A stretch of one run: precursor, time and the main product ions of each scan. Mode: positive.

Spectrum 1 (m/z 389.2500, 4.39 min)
137.0990 20
140.9356 20
173.0507 18
205.1233 17
213.0098 14
231.1050 17
231.9125 13
292.1013 17
297.9603 13
303.8220 14
311.2014 17
318.8149 15
350.1256 20
389.2497 100

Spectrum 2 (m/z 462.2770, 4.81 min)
55.0694 12
99.0163 13
112.0867 13
126.0243 26
127.0332 26
129.0376 12
170.0739 28
184.0865 14
185.0985 100
229.0872 53
230.0977 26
231.0930 16
287.9376 12
313.9675 13

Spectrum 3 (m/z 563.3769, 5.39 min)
110.0732 14
195.0799 14
200.1094 15
212.1027 15
250.0823 13
250.1609 14
308.1720 17
340.8334 17
350.1107 14
365.1125 13
379.0576 13
402.9136 13
423.7819 13
563.3761 100

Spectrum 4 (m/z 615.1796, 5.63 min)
152.8938 14
159.1004 15
186.1233 15
197.1263 19
241.0310 16
273.0708 17
314.9796 16
432.7630 16
531.0962 15
541.4628 16
557.1647 23
559.1324 16
596.2786 15
615.1780 100

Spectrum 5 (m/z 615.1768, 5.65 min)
117.0891 14
155.0965 11
223.1487 11
240.2291 12
274.0898 10
317.0608 11
352.8540 10
358.1763 12
399.1602 19
430.0459 14
434.0373 10
515.9008 12
606.3781 10
615.1799 100

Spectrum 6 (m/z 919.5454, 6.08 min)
74.0569 71
120.0816 71
129.1077 58
258.1150 68
274.0888 100
343.1756 60
366.1393 64
368.1465 57
472.2522 67
662.3797 60
798.3910 58
878.9679 64
884.2563 64
911.7644 64

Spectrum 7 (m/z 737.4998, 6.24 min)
84.0465 10
103.0584 10
116.0696 10
129.1048 14
139.0683 12
213.9715 10
231.1506 11
266.1576 10
437.1932 15
585.3152 12
661.8273 10
700.2794 10
701.2928 11
737.4995 100

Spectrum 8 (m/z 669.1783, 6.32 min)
170.1917 12
190.0846 11
225.1309 9
474.3111 9
501.2427 10
594.1762 10
614.1792 22
614.8469 9
616.1755 100
617.0127 9
617.1810 35
617.3140 9
618.1850 14
656.1766 14

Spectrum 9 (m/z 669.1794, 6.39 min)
225.1159 10
315.1594 7
346.0836 12
379.1356 7
521.1486 7
557.1633 16
558.1798 9
614.1851 23
615.9883 7
616.1761 100
617.1061 7
617.1784 42
618.1851 14
667.2848 8

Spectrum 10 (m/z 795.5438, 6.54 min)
129.1033 9
201.1180 9
209.1147 11
247.0712 9
289.1538 15
341.8040 10
428.7574 9
612.1739 9
616.1824 24
660.9797 11
663.1432 13
692.1924 10
728.1379 12
795.5397 100

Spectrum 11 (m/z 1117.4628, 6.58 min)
205.1152 10
244.0912 15
389.1799 10
431.2303 10
470.2140 11
542.3125 11
614.1719 10
615.1915 10
616.1786 100
616.2612 16
617.1774 84
617.9669 12
618.1854 9
623.1640 10

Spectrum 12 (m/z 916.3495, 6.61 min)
184.0743 13
274.0893 15
326.1798 11
483.2525 16
519.6057 10
569.3109 11
611.3817 12
616.1740 17
638.1566 19
654.1802 12
656.1702 100
657.1696 53
658.1716 14
916.3391 28

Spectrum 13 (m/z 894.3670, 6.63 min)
246.3125 22
298.1842 10
543.3198 13
566.3127 13
597.3621 11
614.1725 22
616.1763 100
616.8947 10
617.0972 10
617.1777 60
618.1951 14
635.8039 13
656.1726 12
788.1299 11

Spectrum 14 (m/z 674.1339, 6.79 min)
328.1533 14
349.2225 14
352.2491 15
435.1931 18
478.2667 14
594.1631 29
612.1858 16
616.1747 100
617.1769 87
618.1761 21
628.1714 14
656.1666 17
657.1680 29
658.1611 21

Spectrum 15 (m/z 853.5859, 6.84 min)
117.0900 18
132.8912 15
205.0638 14
269.0158 13
313.2812 12
417.1588 14
429.2549 13
518.3161 24
532.7784 12
535.1072 13
713.2636 13
719.3712 14
808.0075 22
853.5891 100

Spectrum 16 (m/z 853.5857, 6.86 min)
84.0757 11
104.1034 13
156.0809 13
204.0829 11
234.1675 13
279.9724 11
339.1771 14
460.2469 12
472.2090 12
518.3268 11
595.1865 12
616.1922 21
808.0019 13
853.5819 100

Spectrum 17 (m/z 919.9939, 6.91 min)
204.0839 100
232.0825 27
292.0979 51
293.1055 37
330.1229 37
408.3271 32
421.2005 35
453.2884 31
567.5432 29
657.2265 29
820.3959 29
880.0826 28
886.6169 30
917.0366 27

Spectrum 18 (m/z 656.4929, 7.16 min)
85.0994 7
172.1550 9
200.8582 7
204.0856 9
274.0996 9
435.3633 8
459.8075 7
477.2675 7
557.1609 13
615.1810 8
616.1753 100
617.1768 42
618.1768 20
621.4191 7

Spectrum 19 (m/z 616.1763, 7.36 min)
101.0980 3
184.0765 6
274.0951 4
349.2705 4
352.0436 3
525.8945 3
555.1670 4
557.1658 34
557.2661 3
558.1722 20
559.1686 10
592.8019 4
614.1770 10
616.1745 100

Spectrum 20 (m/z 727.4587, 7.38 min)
123.1164 15
144.0655 13
162.0143 15
184.0724 22
242.2852 15
253.2705 12
336.1413 13
339.2857 26
391.2778 12
429.1432 13
467.2926 14
685.4032 14
724.4886 12
727.4571 100

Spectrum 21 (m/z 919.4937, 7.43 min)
151.0482 20
186.0768 24
204.0866 37
274.0928 63
275.0941 23
292.1009 100
301.1357 20
454.1653 28
548.5528 29
566.5397 19
657.2350 43
711.5861 28
882.0043 21
884.4619 20

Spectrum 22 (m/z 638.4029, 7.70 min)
124.9984 10
133.0906 11
184.0745 100
185.0750 10
258.1277 12
293.1761 10
335.1219 12
337.2273 10
379.2090 10
385.1820 10
437.1945 11
474.0378 10
501.3578 10
636.4223 12

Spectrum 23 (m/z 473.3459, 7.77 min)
125.0609 12
142.9443 18
171.1371 10
212.0657 12
213.0801 11
215.1423 16
272.1258 11
273.2681 12
337.2000 11
361.0833 12
371.1664 11
388.1573 13
461.7500 14
473.3442 100

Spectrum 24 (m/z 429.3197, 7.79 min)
95.0921 8
119.0503 10
136.0561 9
140.0734 8
142.9393 8
195.1717 8
205.0894 10
231.9340 7
232.1066 9
286.1427 12
310.2802 9
324.3243 11
331.1491 7
429.3198 100

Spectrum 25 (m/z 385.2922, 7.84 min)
95.0843 13
97.0639 13
99.1232 16
107.0495 15
137.1340 13
140.1133 12
175.0754 13
183.1330 14
253.1473 13
265.1336 12
324.3255 37
324.6590 13
361.2827 12
385.2892 100

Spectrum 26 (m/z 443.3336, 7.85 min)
121.1000 12
123.1164 13
163.1499 19
165.0879 10
194.1178 13
216.1285 16
249.0869 10
276.9901 11
344.9009 10
357.2474 9
359.2539 14
387.1584 12
401.2636 9
443.3330 100

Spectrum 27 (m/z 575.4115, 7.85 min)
160.1827 11
213.1144 11
250.2271 11
257.2214 12
259.1410 11
269.8836 15
283.0306 11
319.2589 12
431.2337 11
443.3632 12
463.2880 11
535.3230 16
573.2822 18
575.4102 100

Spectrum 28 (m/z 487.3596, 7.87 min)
126.1701 7
133.0240 7
159.0600 9
185.0614 7
203.0390 7
223.8825 8
252.1235 9
289.1497 8
317.2268 8
365.2835 10
377.2719 7
410.7727 7
466.5710 9
487.3568 100

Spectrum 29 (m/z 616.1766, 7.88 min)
96.0541 8
138.0575 7
163.0052 7
167.0298 7
185.0779 7
215.0556 14
264.2698 12
274.0888 7
299.1939 7
343.2237 8
557.1620 46
558.1729 17
614.1808 8
616.1802 100

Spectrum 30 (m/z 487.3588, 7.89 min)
132.1087 10
164.9284 7
193.0962 7
241.9886 7
249.1217 8
267.0860 10
307.2056 8
329.0438 7
353.0858 9
371.1612 8
431.2301 7
437.1907 8
484.8411 7
487.3603 100

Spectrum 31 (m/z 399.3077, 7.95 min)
108.0433 14
166.0883 14
184.9941 12
195.0220 12
201.1207 13
215.1801 11
219.0581 10
225.1131 14
243.2086 24
279.2215 15
296.2977 10
328.2007 11
397.2209 13
399.3079 100

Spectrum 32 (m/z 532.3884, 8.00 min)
89.0043 25
108.0908 43
118.1002 27
121.0564 24
137.1133 35
143.0177 49
219.0875 25
305.2484 27
329.2159 100
347.2349 23
409.2878 26
446.2987 25
511.3512 25
532.3855 58

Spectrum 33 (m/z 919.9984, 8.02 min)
204.0867 40
206.0872 13
274.0929 91
275.0951 17
292.1033 100
310.1123 15
366.1411 26
454.1573 16
548.5400 52
549.5438 32
616.1706 15
657.2374 28
659.2452 17
872.6390 14

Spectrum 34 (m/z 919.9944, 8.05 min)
195.1828 20
204.0864 45
205.0906 24
274.0902 77
292.1019 100
294.0992 18
310.1086 29
548.5380 30
549.5516 17
625.3005 15
657.2337 46
658.2394 19
711.5916 18
835.8114 17

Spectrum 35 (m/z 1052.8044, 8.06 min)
406.0645 12
443.1333 15
486.0233 12
536.6902 15
537.3965 100
538.4005 49
539.3715 18
539.4033 14
614.1713 14
618.1730 12
642.7336 11
661.1625 11
754.1271 15
1021.4435 12

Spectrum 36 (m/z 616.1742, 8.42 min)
126.0584 13
127.0401 15
167.0500 13
204.0860 21
264.2681 22
309.1743 13
432.3488 14
526.8069 17
557.1668 52
558.1625 24
559.1676 13
598.1672 13
614.1857 23
616.1767 100

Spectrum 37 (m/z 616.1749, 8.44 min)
135.1256 16
137.1457 17
196.0614 17
264.2661 41
265.2676 16
268.2859 15
274.0905 33
299.2006 16
415.2366 16
557.1619 44
557.2425 15
558.1677 20
614.1738 18
616.1804 100

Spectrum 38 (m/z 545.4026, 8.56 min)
132.0996 11
184.0707 13
219.7678 11
235.8468 12
319.3234 13
324.9067 14
365.1893 12
395.8039 13
399.2693 11
429.3171 10
451.1116 13
461.3782 14
529.9518 10
545.4006 100

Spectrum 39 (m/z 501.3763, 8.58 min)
107.0887 13
121.0651 10
157.0984 10
161.7946 11
168.0848 13
199.0820 11
235.1329 11
237.1000 13
279.1916 12
355.7617 11
436.8210 14
491.3056 11
499.3752 17
501.3760 100

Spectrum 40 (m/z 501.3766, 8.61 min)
118.0894 10
139.1200 9
181.8819 10
183.0688 8
183.1145 10
202.0917 8
251.1214 9
349.2233 8
357.1993 8
368.3225 9
373.2257 9
385.2294 9
400.2338 10
501.3758 100

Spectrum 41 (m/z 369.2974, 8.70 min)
86.0982 16
95.0844 13
113.0971 15
123.1166 16
129.0490 13
130.0717 13
175.1519 12
210.0583 14
255.1186 13
268.2740 14
282.2722 14
324.3276 67
325.3286 27
369.2950 100

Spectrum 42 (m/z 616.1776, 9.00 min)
127.1189 13
144.0658 13
186.0811 19
215.1685 13
239.1431 12
264.1930 16
274.0906 23
282.2758 14
333.2565 15
557.1703 22
559.3944 13
613.3349 14
614.1918 13
616.1774 100

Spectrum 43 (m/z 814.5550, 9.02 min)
119.0852 11
184.0747 100
185.0764 10
303.0921 10
537.3975 13
628.5238 12
629.4713 15
629.5434 30
630.4821 13
753.4614 18
754.4667 11
756.5541 10
810.6006 12
812.5350 15

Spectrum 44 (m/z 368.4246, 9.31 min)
123.0439 8
124.9986 11
147.0131 7
183.1866 15
184.0704 12
207.0072 11
218.1295 7
235.2398 12
259.0519 11
264.2739 7
283.1215 8
324.3234 21
325.3253 19
368.4241 100

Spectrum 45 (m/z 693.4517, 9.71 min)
101.0603 12
194.0488 16
211.1003 14
243.0009 14
335.2605 13
437.2151 13
463.1260 13
505.3469 26
506.3485 13
524.3970 13
675.3610 15
691.4559 35
691.5298 17
693.4562 100

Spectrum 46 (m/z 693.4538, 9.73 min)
103.0585 6
109.1059 6
125.0987 12
188.9326 7
211.0942 9
227.1270 10
284.8131 7
437.2116 14
483.3545 12
505.3466 29
506.3438 9
656.3676 9
691.4476 14
693.4562 100

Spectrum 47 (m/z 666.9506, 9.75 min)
87.0450 23
88.0488 22
117.0978 21
200.1211 100
203.1333 21
258.1694 20
261.1721 24
299.3005 24
331.2977 18
415.2394 18
523.4742 27
524.4827 35
664.4495 35
665.4342 37

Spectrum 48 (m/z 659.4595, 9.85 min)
161.1327 15
252.1207 12
270.1467 19
353.2155 13
381.2714 14
465.3467 18
466.3328 13
487.3087 16
547.3396 28
548.3323 13
599.4406 28
616.1652 16
617.1876 15
659.4588 100

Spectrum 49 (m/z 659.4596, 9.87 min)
267.1203 12
333.1333 11
334.1372 13
353.2130 14
465.3296 32
487.3130 11
495.2610 13
548.3454 15
578.4488 15
599.4460 17
600.4470 15
616.1718 13
657.3826 12
659.4587 100

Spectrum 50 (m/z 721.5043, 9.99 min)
184.0738 100
495.2616 25
496.2783 19
551.3245 55
579.5251 20
580.5478 16
581.5281 16
607.3997 43
608.3986 16
664.4716 20
685.4330 74
703.4510 18
719.5967 15
721.5103 16

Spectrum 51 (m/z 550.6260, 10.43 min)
59.9372 17
139.1479 14
151.1167 16
343.1643 15
344.8456 16
351.2612 16
371.1388 14
385.0297 14
385.1758 16
432.9651 17
484.1580 16
485.4579 17
509.9848 18
550.6241 100

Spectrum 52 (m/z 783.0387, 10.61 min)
87.0435 45
117.0944 67
200.1193 100
203.1312 80
229.1416 37
261.1649 38
389.3028 43
392.2879 30
465.3706 25
531.3072 27
533.3225 31
591.3829 26
639.5794 31
783.0346 38

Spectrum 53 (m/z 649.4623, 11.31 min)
95.0842 11
213.0774 21
264.2695 11
315.1765 11
350.1796 11
355.1387 10
501.8648 10
535.3242 17
536.3211 11
537.3448 20
646.9246 14
647.4385 33
647.9390 12
649.4641 100

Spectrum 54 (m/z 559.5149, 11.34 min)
90.9777 12
282.2957 12
310.8584 12
328.9212 14
357.1389 11
461.2456 12
469.3200 12
473.3243 11
494.8367 11
527.3600 11
556.5767 11
557.2053 11
557.4972 11
559.5168 100

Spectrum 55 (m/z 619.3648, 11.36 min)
107.9647 14
111.1166 17
172.9778 14
182.0936 13
216.9243 15
218.9227 17
278.8826 16
326.8550 15
447.3447 14
571.4660 15
573.3675 27
582.3615 18
617.5161 21
619.3660 100

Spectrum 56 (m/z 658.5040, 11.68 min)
132.9885 9
165.0883 9
225.0797 9
226.9456 10
328.2370 9
351.2434 9
422.2950 9
474.3288 9
546.3711 42
547.3725 10
548.3681 9
549.3463 10
625.2769 9
658.5035 100

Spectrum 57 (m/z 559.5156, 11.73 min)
107.9689 11
134.0924 13
226.9514 17
304.9808 13
339.1003 12
359.8751 12
363.0459 13
369.1924 11
424.2001 12
557.3741 15
557.4837 18
557.5172 16
557.6135 12
559.5183 100

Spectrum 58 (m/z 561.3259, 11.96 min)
80.9464 20
96.9227 16
116.0843 22
140.9708 18
307.9169 17
329.2086 17
359.1127 16
383.0500 16
558.3631 15
558.4680 16
559.3718 36
559.3897 26
559.5134 78
561.3240 100

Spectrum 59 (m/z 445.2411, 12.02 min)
80.9489 13
82.9891 13
142.1086 14
158.9698 13
175.0017 13
203.0616 15
277.9369 14
299.1418 13
311.1418 21
326.2834 12
399.2311 21
443.2999 14
443.3386 25
445.2383 100

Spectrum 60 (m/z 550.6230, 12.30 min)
102.0997 13
107.9684 23
115.0734 13
158.9635 15
184.8868 13
198.9914 26
293.9892 15
325.1311 13
326.3832 17
351.2975 13
386.0513 13
463.2953 13
531.3140 13
550.6257 100

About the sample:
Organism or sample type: Mus musculus
Mass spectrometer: maXis
Sample: health: healthy; genotype: specific pathogen free; extract: methanol-water (1:1); sex: female; method: extraction methanol-water (1:1); C18 positive ESI
Project: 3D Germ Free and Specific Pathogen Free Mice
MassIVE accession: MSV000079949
